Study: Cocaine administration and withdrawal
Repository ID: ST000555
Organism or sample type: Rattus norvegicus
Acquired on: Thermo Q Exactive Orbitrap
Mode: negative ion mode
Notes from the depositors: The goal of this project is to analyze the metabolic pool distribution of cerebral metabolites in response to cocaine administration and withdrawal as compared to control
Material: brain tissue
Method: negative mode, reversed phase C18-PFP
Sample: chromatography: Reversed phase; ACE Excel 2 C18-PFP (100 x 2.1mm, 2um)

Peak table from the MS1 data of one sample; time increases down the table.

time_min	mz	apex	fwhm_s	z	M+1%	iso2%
0.54	404.1	6.2e3	2	-	-	-
0.55	304.0	3.9e4	2	-	-	-
0.55	205.1	3.1e4	2	1	11	-
0.55	232.9	2.5e4	2	1	10	21
0.55	298.1	1.2e4	2	-	-	-
0.55	191.0	7.7e3	3	-	-	-
0.56	579.1	1.5e4	3	1	28	11
0.57	303.1	1.9e4	3	-	-	-
0.58	488.7	4.7e4	2	-	-	-
0.58	115.0	4.5e4	3	-	-	-
0.58	319.1	2.7e4	3	-	-	-
0.58	85.0	2.3e4	3	-	-	-
0.58	538.6	1.8e4	2	-	-	-
0.58	626.7	1.4e4	6	-	-	-
0.58	549.0	1.2e4	2	-	-	-
0.58	660.4	9.2e3	2	-	-	-
0.59	472.0	4.9e4	2	1	14	-
0.59	528.7	4.7e4	2	-	-	-
0.59	562.4	2.8e4	3	-	-	-
0.59	461.0	2.6e4	2	-	-	-
0.59	99.0	2.2e4	2	-	-	-
0.59	514.8	1.4e4	2	-	-	-
0.59	153.0	1.3e4	3	-	-	-
0.59	161.0	3.5e4	3	-	-	-
0.59	488.4	2.6e4	2	-	-	-
0.59	229.1	1.9e4	2	-	-	-
0.59	199.1	1.7e4	3	-	-	-
0.59	417.0	1.6e4	2	-	-	-
0.59	558.7	8.8e3	3	-	-	-
0.59	139.0	7.2e3	2	-	-	-
0.59	425.0	6.5e3	4	-	-	-
0.60	504.9	4.5e4	1	-	-	-
0.60	433.7	4.3e4	2	-	-	-
0.60	175.0	4.1e4	2	-	-	-
0.60	605.5	4.1e4	1	-	-	-
0.60	812.6	3.9e4	1	-	-	-
0.60	574.7	3.5e4	2	-	-	-
0.60	813.6	3.3e4	2	-	-	-
0.60	528.1	1.9e4	4	-	-	-
0.60	953.8	1.6e4	2	-	-	-
